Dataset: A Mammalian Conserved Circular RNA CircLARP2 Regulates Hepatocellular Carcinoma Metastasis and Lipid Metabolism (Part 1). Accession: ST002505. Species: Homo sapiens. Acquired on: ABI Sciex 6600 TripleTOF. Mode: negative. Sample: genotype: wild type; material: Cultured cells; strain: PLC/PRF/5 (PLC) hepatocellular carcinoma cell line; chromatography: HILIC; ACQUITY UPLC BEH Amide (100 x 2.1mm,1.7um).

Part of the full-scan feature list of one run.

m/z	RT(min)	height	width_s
244.950	7.83	3.9e3	6
196.012	7.83	3.0e3	4
156.936	7.83	2.8e3	6
438.019	7.83	2.1e3	4
527.999	7.83	1.7e3	5
431.137	7.83	1.7e3	5
257.078	7.83	1.2e3	4
246.942	7.84	3.3e3	5
376.912	7.84	1.3e3	5
332.020	7.84	1.2e3	7
406.048	7.84	1.1e3	6
80.964	7.84	9.9e2	9
629.056	7.85	4.3e3	3
243.061	7.85	2.4e3	5
487.983	7.85	1.9e3	5
146.046	7.85	1.8e3	12
609.083	7.85	1.3e3	3
761.958	7.85	1.2e3	5
329.020	7.86	8.0e3	8
428.024	7.86	3.4e3	8
196.977	7.86	3.1e3	3
522.042	7.86	2.0e3	6
513.093	7.86	1.8e3	4
487.991	7.86	1.5e3	6
650.086	7.86	1.3e3	3
638.032	7.86	1.3e3	4
298.031	7.86	1.2e3	10
376.133	7.86	1.1e3	6
492.009	7.86	9.8e2	6
592.025	7.88	7.0e3	5
550.996	7.88	6.2e3	5
604.921	7.88	4.8e3	4
312.948	7.88	3.8e3	7
338.065	7.88	3.7e3	3
615.000	7.88	3.0e3	5
626.904	7.88	2.4e3	4
796.057	7.88	2.4e3	4
272.956	7.88	1.2e3	5
373.048	7.88	1.2e3	5
739.975	7.88	1.1e3	6
718.000	7.88	1.1e3	5
192.989	7.88	1.0e3	5
774.080	7.89	5.2e3	5
370.935	7.89	4.2e3	5
352.966	7.89	2.7e3	6
132.029	7.89	1.3e3	3
581.010	7.89	1.3e3	3
289.033	7.90	4.5e3	7
359.029	7.90	4.2e3	7
318.095	7.90	2.4e3	4
332.920	7.90	2.1e3	6
330.024	7.90	1.3e3	7
457.015	7.90	1.2e3	5
415.003	7.90	1.1e3	9
362.119	7.90	1.0e3	4
221.059	7.91	4.6e3	18
476.958	7.91	3.9e3	7
211.002	7.91	3.8e3	12
217.003	7.91	2.4e3	19
154.973	7.91	2.4e3	6
716.944	7.91	1.8e3	5
460.959	7.91	1.7e3	6
446.953	7.91	1.3e3	7
509.021	7.91	1.2e3	8
662.103	7.91	1.2e3	11
436.000	7.91	1.2e3	9
694.969	7.92	3.6e3	3
462.962	7.92	3.1e3	6
362.055	7.92	2.5e3	7
486.039	7.92	2.0e3	8
505.986	7.92	1.5e3	5
704.043	7.92	1.3e3	5
806.998	7.93	6.1e3	6
444.948	7.93	3.8e3	3
445.019	7.93	3.2e3	6
192.023	7.93	3.0e3	6
247.042	7.93	2.6e3	4
294.991	7.93	2.6e3	7
499.014	7.93	1.8e3	8
370.975	7.93	1.5e3	3
389.128	7.93	1.5e3	5
830.014	7.93	1.4e3	4
447.999	7.93	1.3e3	4
604.068	7.94	7.5e3	3
61.018	7.94	4.4e3	25
322.040	7.94	3.6e3	5
319.046	7.94	3.4e3	3
502.920	7.94	2.3e3	4
629.045	7.94	2.2e3	8
129.018	7.94	2.2e3	6
296.030	7.94	1.9e3	8
828.977	7.94	1.7e3	4
638.047	7.94	1.2e3	4
709.014	7.94	1.1e3	5
424.975	7.95	4.7e3	6
535.037	7.95	4.4e3	7
348.104	7.95	2.9e3	4
398.014	7.95	1.6e3	11
542.916	7.95	1.5e3	6
549.054	7.95	1.5e3	4
638.032	7.95	1.1e3	5
384.988	7.96	7.9e3	6
406.002	7.96	4.5e3	4
308.977	7.96	4.3e3	10
760.083	7.96	1.9e3	3
522.953	7.97	3.6e3	9
405.997	7.97	2.8e3	6
110.984	7.97	1.3e3	4
402.728	7.97	1.0e3	8
634.068	7.98	6.3e3	4
154.059	7.98	3.0e3	6
131.080	7.98	2.2e3	3
546.995	7.98	1.5e3	3
671.002	7.98	1.3e3	6
338.984	7.98	1.2e3	7
195.046	7.98	1.1e3	6
727.017	7.98	9.7e2	5
459.034	7.98	9.7e2	4
652.047	8.00	6.2e3	7
319.034	8.00	2.7e3	5
610.118	8.00	2.5e3	4
398.022	8.00	2.2e3	8
609.068	8.00	1.9e3	6
634.579	8.00	1.8e3	4
519.046	8.00	1.7e3	6
174.948	8.00	1.6e3	6
388.945	8.00	1.6e3	14
332.017	8.00	1.5e3	13
444.034	8.00	1.5e3	3
239.012	8.00	1.4e3	16
301.056	8.00	1.2e3	6
193.024	8.00	1.2e3	8
173.011	8.01	5.4e3	8
133.014	8.01	4.8e3	99
171.004	8.01	2.6e3	7
421.005	8.01	2.0e3	5
381.995	8.01	1.8e3	4
714.027	8.01	1.5e3	3
418.994	8.01	1.5e3	7
356.996	8.02	4.3e3	5
324.028	8.02	1.9e3	4
601.005	8.03	6.0e3	4
192.020	8.03	4.3e3	4
388.122	8.03	2.6e3	7
574.990	8.03	1.0e3	5
587.018	8.04	3.1e3	4
254.983	8.04	1.3e3	7
960.348	8.04	1.2e3	3
611.120	8.04	9.6e2	8
732.063	8.05	3.8e3	6
273.001	8.05	2.0e3	6
171.137	8.05	1.4e3	13
605.066	8.05	1.1e3	7
419.033	8.06	2.8e3	3
78.717	8.06	2.3e3	14
314.905	8.06	2.0e3	11
80.964	8.06	1.9e3	21
419.993	8.06	9.7e2	8
314.900	8.07	2.3e3	4
654.094	8.07	2.1e3	5
609.058	8.07	1.3e3	6
638.037	8.07	1.0e3	8
942.128	8.08	5.2e3	3
653.115	8.08	4.6e3	3
330.056	8.08	4.2e3	5
388.064	8.08	3.1e3	5
622.062	8.08	2.5e3	4
944.131	8.08	1.8e3	4
184.040	8.08	1.5e3	3
196.896	8.08	1.4e3	15
131.082	8.09	2.9e3	6
388.116	8.09	2.9e3	12
576.015	8.09	2.6e3	5
723.034	8.09	2.3e3	3
943.145	8.09	2.3e3	3
406.002	8.09	2.2e3	7
473.150	8.09	1.7e3	3
604.059	8.09	1.6e3	8
644.154	8.09	1.6e3	5
515.103	8.09	1.6e3	4
505.039	8.09	1.1e3	4
352.968	8.10	9.0e3	3
558.014	8.10	9.0e3	3
292.923	8.10	3.0e3	7
506.992	8.10	2.9e3	5
136.965	8.10	2.6e3	5
523.052	8.10	1.9e3	6
487.036	8.10	1.9e3	5
198.918	8.10	1.7e3	14
211.003	8.10	1.6e3	7
301.050	8.10	1.6e3	8
419.051	8.10	1.6e3	6
958.102	8.10	1.4e3	4
857.191	8.10	1.1e3	3
241.009	8.10	1.0e3	13
563.203	8.10	9.9e2	3
618.048	8.10	9.8e2	3
594.039	8.10	9.8e2	4
238.891	8.11	6.5e3	5
442.013	8.11	4.6e3	8
422.088	8.11	4.6e3	3
855.188	8.11	4.5e3	3
414.842	8.11	4.5e3	6
401.018	8.11	4.2e3	8
133.012	8.11	3.3e3	6
464.018	8.11	2.7e3	3
533.017	8.11	2.3e3	5
216.929	8.11	1.8e3	7
521.043	8.11	1.6e3	3
316.871	8.11	1.5e3	3
272.002	8.11	1.4e3	6
640.143	8.11	1.2e3	4
522.039	8.11	1.1e3	8
535.029	8.11	9.6e2	5
158.925	8.12	5.9e3	9
885.111	8.12	5.7e3	4
334.883	8.12	4.8e3	11
254.912	8.12	4.1e3	8
178.885	8.12	2.3e3	8
490.943	8.12	1.5e3	4
79.959	8.12	1.2e3	14
464.949	8.12	1.1e3	3
416.975	8.13	3.1e3	7
504.941	8.13	3.0e3	4
481.447	8.13	1.5e3	3
523.043	8.13	1.2e3	10
887.118	8.13	1.1e3	5
338.981	8.13	1.0e3	5
485.974	8.13	9.7e2	4
612.142	8.15	6.8e3	3
1130.462	8.15	3.2e3	3
174.946	8.15	2.9e3	8
416.970	8.15	2.7e3	7
461.154	8.15	2.4e3	3
404.129	8.15	1.9e3	5
398.018	8.15	1.3e3	3
962.363	8.15	1.1e3	3
296.979	8.16	7.6e3	6
742.068	8.16	3.4e3	4
295.988	8.16	2.3e3	6
918.335	8.16	2.0e3	3
217.006	8.16	1.8e3	11
433.118	8.16	1.1e3	5
643.109	8.16	1.1e3	5
296.983	8.17	7.9e3	12
566.050	8.17	5.4e3	8
173.103	8.17	1.9e3	18
217.002	8.17	1.7e3	11
475.990	8.17	1.4e3	8
497.100	8.18	3.7e3	5
479.142	8.18	3.6e3	5
424.076	8.18	1.7e3	8
342.519	8.18	1.6e3	3
275.013	8.18	1.1e3	7
966.267	8.19	3.7e3	5
305.070	8.19	3.0e3	5
428.081	8.19	2.0e3	12
406.997	8.19	1.7e3	5
633.128	8.19	1.5e3	4
330.062	8.19	1.4e3	5
593.135	8.19	1.1e3	7
767.253	8.19	1.0e3	4
481.973	8.20	2.2e3	7
272.089	8.20	1.8e3	15
467.087	8.20	1.2e3	8
659.057	8.21	1.2e3	10
352.105	8.21	9.7e2	5
535.084	8.22	3.5e3	3
304.062	8.22	2.6e3	7
378.011	8.22	2.5e3	11
932.352	8.22	2.5e3	3
561.072	8.24	1.8e3	6
67.019	8.24	1.1e3	20
744.143	8.25	2.7e3	13
173.105	8.25	1.3e3	5
338.047	8.25	1.2e3	10
294.989	8.26	4.4e3	6
351.103	8.26	2.3e3	11
112.011	8.26	1.9e3	21
130.998	8.26	1.8e3	22
369.061	8.26	1.5e3	16
147.029	8.27	2.6e3	15
306.076	8.27	1.9e3	9
87.008	8.27	1.9e3	21
842.118	8.27	1.1e3	7
337.042	8.27	1.0e3	14
1110.281	8.27	1.0e3	5
145.098	8.28	8.2e3	41
646.168	8.28	4.4e3	10
85.029	8.28	2.1e3	17
369.589	8.28	1.5e3	3
370.060	8.28	1.0e3	9
563.082	8.28	1.0e3	7
380.014	8.29	8.2e3	8
129.019	8.29	4.1e3	26
122.985	8.29	3.6e3	16
296.035	8.29	2.8e3	9
628.157	8.29	2.6e3	10
190.428	8.29	1.6e3	15
328.164	8.29	1.5e3	12
388.120	8.29	1.1e3	9
221.059	8.30	6.5e3	30
829.234	8.30	2.8e3	11
608.209	8.30	2.5e3	14
244.059	8.31	2.9e3	12
463.101	8.31	2.5e3	14
927.208	8.31	1.8e3	14
791.281	8.31	1.7e3	11
1012.300	8.31	1.6e3	11
204.036	8.31	1.2e3	11
646.161	8.32	3.5e3	7
304.060	8.32	1.9e3	15
170.047	8.32	1.4e3	14
1110.273	8.32	1.0e3	14
929.304	8.35	2.4e3	4
1128.325	8.35	2.4e3	3
869.283	8.35	1.9e3	3
428.077	8.35	1.5e3	5
115.003	8.35	9.8e2	30
338.988	8.36	2.6e3	10
239.016	8.37	3.8e3	63
173.104	8.37	1.2e3	6
308.977	8.38	1.3e3	14
173.107	8.43	1.2e3	5
1091.354	8.45	1.7e3	4
217.005	8.45	1.7e3	13
545.172	8.45	1.6e3	4
1031.332	8.45	1.3e3	4
323.024	8.49	2.3e3	9
403.997	8.52	2.7e3	15
626.199	8.53	3.1e3	4
596.188	8.53	2.0e3	4
1193.386	8.53	1.0e3	4
236.902	8.56	2.1e3	8
426.022	8.59	5.1e3	19
217.003	8.59	2.3e3	19
698.221	8.59	1.0e3	4
607.077	8.59	8.3e3	15
707.224	8.59	4.4e3	4
611.144	8.59	4.1e3	17
300.049	8.59	3.9e3	21
323.027	8.59	2.5e3	18
554.124	8.59	2.3e3	9
483.102	8.59	1.9e3	14
380.012	8.59	1.5e3	7
184.984	8.59	1.5e3	13
677.721	8.59	1.3e3	4
243.026	8.59	1.2e3	26
484.098	8.59	1.1e3	19
171.138	8.59	1.0e3	47
757.749	8.59	9.8e2	4
247.037	8.60	1.0e3	13
204.032	8.63	1.5e3	26
758.244	8.64	1.2e3	5
788.255	8.65	1.3e3	5
295.990	8.65	1.2e3	9
193.023	8.65	2.8e3	25
236.900	8.65	2.4e3	6
296.984	8.65	1.9e3	12
248.026	8.68	9.9e2	5
247.038	8.69	1.2e3	13
173.103	8.72	1.3e3	22
296.038	8.73	2.3e3	31
173.106	8.73	1.2e3	10
236.903	8.73	2.8e3	17
380.012	8.73	1.1e3	6
515.293	8.73	2.7e3	13
254.911	8.73	1.3e3	19
248.022	8.75	1.1e3	33
138.019	8.76	1.0e3	36
482.100	8.78	4.5e3	25
174.946	8.78	2.4e3	52
293.996	8.79	2.7e3	23
254.914	8.80	1.3e3	3
234.913	8.82	2.4e3	18
372.974	8.82	1.9e3	3
385.002	8.82	1.2e3	3
385.009	8.83	1.3e3	8
94.982	8.84	1.4e3	3
300.047	8.85	2.5e3	15
254.910	8.85	9.8e2	4
403.998	8.87	1.2e3	9
323.025	8.89	1.4e3	10
295.993	8.89	1.2e3	3
385.003	8.89	1.3e3	2
184.986	8.89	9.8e2	11
515.292	8.89	1.9e3	19
247.041	8.89	1.2e3	4
217.001	8.90	1.9e3	4
147.030	8.91	1.2e3	10
368.057	8.93	2.4e3	20
293.996	8.94	2.3e3	7
201.026	8.96	9.9e2	12
248.023	8.96	1.2e3	12
683.267	8.97	1.8e3	39
247.038	8.97	1.3e3	3
221.060	8.97	3.0e3	15
350.106	8.97	2.8e3	2
294.993	8.98	8.8e3	15
293.996	8.99	2.2e3	19
